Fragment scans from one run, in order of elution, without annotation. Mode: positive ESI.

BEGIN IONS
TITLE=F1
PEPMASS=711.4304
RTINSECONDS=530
121.0650 36
165.0944 47
260.2354 37
277.2203 76
367.3142 47
377.2214 49
407.2026 41
569.5303 44
597.4133 326
598.4171 52
708.4498 43
711.4302 999
END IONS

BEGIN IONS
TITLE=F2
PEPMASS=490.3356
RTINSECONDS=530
208.0437 159
209.0481 30
472.3249 999
473.3280 346
474.3283 85
END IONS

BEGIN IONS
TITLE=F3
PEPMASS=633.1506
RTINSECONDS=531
73.0476 52
223.0640 55
225.0621 50
227.0425 32
282.0550 36
285.0113 34
287.0125 56
299.0623 37
355.0713 57
356.0722 51
357.0704 113
358.0703 56
371.1017 28
372.1043 51
630.3715 61
630.8656 72
631.3798 51
633.1500 999
END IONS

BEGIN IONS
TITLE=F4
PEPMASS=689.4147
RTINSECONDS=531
89.0604 36
121.0671 82
233.1933 33
277.2151 41
282.2805 94
475.2862 36
508.4747 294
509.4745 72
526.4764 191
633.1578 46
637.3752 61
668.5577 84
669.5819 51
686.3884 41
686.4581 45
689.4160 999
END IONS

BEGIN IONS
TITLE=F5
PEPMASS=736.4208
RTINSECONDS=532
121.0674 13
133.0872 14
165.0932 13
233.1904 29
277.2170 32
278.2190 9
597.4044 10
625.3969 12
669.4224 27
670.4224 11
704.4429 17
704.9379 14
705.4398 11
713.4439 45
714.4515 9
733.9465 20
734.4348 22
736.4202 999
END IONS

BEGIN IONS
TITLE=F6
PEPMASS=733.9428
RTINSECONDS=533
121.0645 192
233.1927 604
262.2540 219
277.2165 535
280.2662 272
298.2748 212
407.2020 151
451.2300 169
534.4891 177
552.5013 999
553.5054 269
570.5067 340
625.3972 258
669.4164 367
704.4283 181
704.9062 163
713.4448 375
733.9438 227
END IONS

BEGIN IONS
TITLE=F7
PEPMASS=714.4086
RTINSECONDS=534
121.0675 21
147.0814 13
233.1908 49
277.2171 27
278.2235 9
537.3391 11
597.4155 12
625.3910 20
669.4217 33
670.4227 13
682.4255 15
682.9222 17
694.5745 11
695.4393 8
711.5175 11
711.9318 13
712.4313 16
714.4080 999
END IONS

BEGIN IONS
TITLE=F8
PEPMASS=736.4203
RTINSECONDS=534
133.0867 18
233.1924 50
259.2081 17
262.2538 18
277.2173 41
552.5021 35
553.5034 45
554.5066 19
571.5109 17
581.3657 21
597.4105 17
625.4050 17
669.4210 41
704.4338 37
704.9268 21
713.4528 26
734.4476 25
736.4194 999
END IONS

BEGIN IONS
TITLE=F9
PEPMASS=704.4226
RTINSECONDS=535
89.0609 67
184.0734 102
277.2180 107
278.2247 77
407.2066 52
623.3842 64
641.4139 65
643.4214 62
669.4230 66
670.4340 61
701.3909 78
702.4780 52
704.4202 999
END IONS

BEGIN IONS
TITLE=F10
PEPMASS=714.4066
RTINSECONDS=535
147.0812 13
149.0941 13
233.1895 34
277.2163 25
363.1747 15
581.3796 11
597.4066 23
599.4293 25
621.4393 11
625.4019 13
669.4091 38
670.4179 15
682.4118 17
683.4267 12
694.5773 58
695.5817 24
712.4339 21
714.4070 999
END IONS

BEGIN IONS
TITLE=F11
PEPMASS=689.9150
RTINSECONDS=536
121.0657 405
133.0869 272
147.0823 265
165.0919 392
233.1906 999
277.2168 535
355.2665 501
356.2632 169
451.2296 187
508.4753 259
537.3369 349
581.3678 342
625.3903 320
660.4091 369
660.9083 430
669.4227 949
669.5761 193
670.4229 321
END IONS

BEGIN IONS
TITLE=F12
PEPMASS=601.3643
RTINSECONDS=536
141.0705 15
165.0937 15
177.1305 10
184.8905 9
233.1910 13
234.1910 12
266.2805 14
277.2152 17
289.1732 8
311.6928 8
407.1993 9
598.3918 11
598.4554 36
599.4261 37
601.3635 999
END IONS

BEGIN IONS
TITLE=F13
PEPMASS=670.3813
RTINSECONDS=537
121.0671 12
147.0823 11
233.1909 23
234.1956 10
277.2184 23
407.2042 10
449.2887 9
451.2336 10
493.3151 10
537.3386 12
581.3647 19
599.4216 11
625.3920 29
626.4028 9
638.3983 23
638.9034 10
667.4034 11
670.3806 999
END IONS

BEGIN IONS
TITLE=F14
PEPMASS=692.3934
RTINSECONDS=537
147.0805 15
165.0948 16
177.1155 13
233.1905 39
259.2038 13
277.2211 34
355.2650 63
356.2646 30
449.2915 12
625.3934 21
648.3715 13
651.4021 14
660.4078 16
660.8988 17
661.4129 12
669.4224 47
670.4193 14
692.3934 999
END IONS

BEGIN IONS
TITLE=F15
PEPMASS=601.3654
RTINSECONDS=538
133.0895 23
141.0733 27
233.1864 24
277.2202 51
289.1698 21
545.8113 17
598.4499 96
599.4282 186
601.3637 999
END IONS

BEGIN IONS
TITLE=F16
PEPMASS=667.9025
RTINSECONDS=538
121.0664 214
147.0825 243
233.1921 999
240.2697 351
277.2184 494
282.2910 182
407.2064 182
451.2315 247
524.5024 277
537.3412 294
581.3657 350
599.4273 397
600.4344 194
607.3796 206
625.3932 718
626.3986 262
638.3969 300
638.8972 339
END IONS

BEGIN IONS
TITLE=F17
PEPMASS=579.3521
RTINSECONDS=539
89.0605 16
121.0670 14
121.1011 12
149.1329 14
161.1359 14
163.1499 14
165.0928 19
167.1102 13
233.1932 22
277.2140 31
279.2367 16
389.3516 14
461.3592 16
540.4503 21
558.4655 26
559.4767 20
579.3508 999
END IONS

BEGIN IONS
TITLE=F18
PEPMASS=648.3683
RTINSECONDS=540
147.0824 20
149.0966 10
165.0928 17
233.1903 55
234.1910 13
266.2874 46
277.2217 22
308.3070 30
357.2810 19
407.2090 11
493.3197 12
537.3419 27
581.3634 29
582.3671 11
616.3845 17
616.8774 12
625.3895 37
648.3672 999
END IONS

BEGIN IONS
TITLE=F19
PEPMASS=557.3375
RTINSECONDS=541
107.0854 26
133.0873 25
133.1003 32
145.1015 22
149.0982 38
165.0951 30
243.2144 22
521.4435 22
555.3159 22
555.4417 41
557.3374 999
END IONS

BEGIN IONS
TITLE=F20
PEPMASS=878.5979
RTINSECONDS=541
247.2431 7
254.2135 24
255.2163 14
282.2847 14
298.2376 6
518.4928 8
536.5054 70
537.5049 36
538.5103 10
554.5153 52
555.5180 19
599.4271 9
600.4356 10
675.4449 5
857.6218 7
874.5731 8
875.5751 10
878.5959 999
END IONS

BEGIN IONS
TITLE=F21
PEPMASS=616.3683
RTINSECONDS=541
233.1916 86
269.9382 89
277.2126 60
290.9284 55
331.9500 59
337.2378 75
393.9690 112
413.9785 116
415.9818 66
451.2350 67
455.9805 110
475.9930 105
477.9883 194
540.0067 684
558.0166 179
581.3707 68
613.4481 57
616.3698 999
END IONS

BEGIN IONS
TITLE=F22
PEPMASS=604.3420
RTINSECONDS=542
121.0657 12
233.1894 29
234.1917 9
271.1548 7
277.2180 12
278.2237 10
449.2859 11
493.3162 39
494.3239 13
519.3298 8
537.3407 21
572.3653 7
572.8622 11
581.3675 38
582.3689 14
601.3718 8
602.3558 7
604.3411 999
END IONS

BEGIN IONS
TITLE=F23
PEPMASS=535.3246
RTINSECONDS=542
121.0673 34
133.0860 38
233.1944 45
264.2702 35
282.2815 84
495.3005 609
496.3037 134
535.3264 999
END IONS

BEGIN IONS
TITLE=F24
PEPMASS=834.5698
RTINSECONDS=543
254.2132 14
255.2170 8
361.2364 11
813.5881 6
831.5414 7
834.5693 999
END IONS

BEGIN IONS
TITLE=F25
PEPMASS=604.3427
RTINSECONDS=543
121.0677 12
133.0876 13
135.0810 7
177.1269 7
233.1913 37
277.2174 16
278.2213 12
318.1848 7
331.1765 8
449.2861 21
493.3083 16
537.3386 33
538.3420 8
572.3591 17
572.8605 9
581.3667 23
582.3784 10
604.3411 999
END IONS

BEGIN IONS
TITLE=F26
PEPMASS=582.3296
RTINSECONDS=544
121.0668 18
164.9179 15
233.1914 46
271.1528 7
287.1529 10
432.2856 9
449.2891 22
450.2947 10
493.3145 32
494.3132 8
513.2700 8
537.3427 39
538.3373 9
558.0259 9
563.3525 14
579.3528 10
579.8508 8
582.3282 999
END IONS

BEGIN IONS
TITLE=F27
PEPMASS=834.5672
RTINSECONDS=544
184.0688 8
254.2135 17
255.2148 11
304.8445 8
361.2337 15
599.4282 9
831.5404 17
834.5696 999
END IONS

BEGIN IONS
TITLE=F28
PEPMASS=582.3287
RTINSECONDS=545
121.0677 13
142.9403 43
164.9232 109
216.9241 12
233.1899 20
233.8638 17
278.2238 13
449.2849 28
454.3492 28
493.3114 22
519.3486 14
537.3420 46
538.3348 19
550.8403 12
558.0153 20
563.3548 17
580.3485 14
582.3300 999
END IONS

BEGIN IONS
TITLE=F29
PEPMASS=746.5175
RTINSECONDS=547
164.9216 8
222.8797 7
746.5177 999
END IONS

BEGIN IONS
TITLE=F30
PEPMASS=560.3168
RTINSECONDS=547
80.9476 39
93.0762 38
95.0865 81
149.1333 58
199.1481 39
233.1932 61
493.3171 88
537.3376 76
557.4560 100
558.4539 60
560.3177 999
END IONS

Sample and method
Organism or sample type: Homo sapiens
MS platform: maXis
Study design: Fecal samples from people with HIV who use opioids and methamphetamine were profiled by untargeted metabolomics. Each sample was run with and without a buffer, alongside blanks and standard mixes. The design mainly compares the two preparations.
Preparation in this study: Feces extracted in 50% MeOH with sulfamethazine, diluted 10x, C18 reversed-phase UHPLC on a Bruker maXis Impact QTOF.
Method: C18 RP-UHPLC, Bruker maXis Impact
Extract: 50% methanol
Treatment: with buffer
Clinical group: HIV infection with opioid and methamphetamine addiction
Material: feces
Data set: SEED - HNRC MIBI HIV fecal samples 04042019
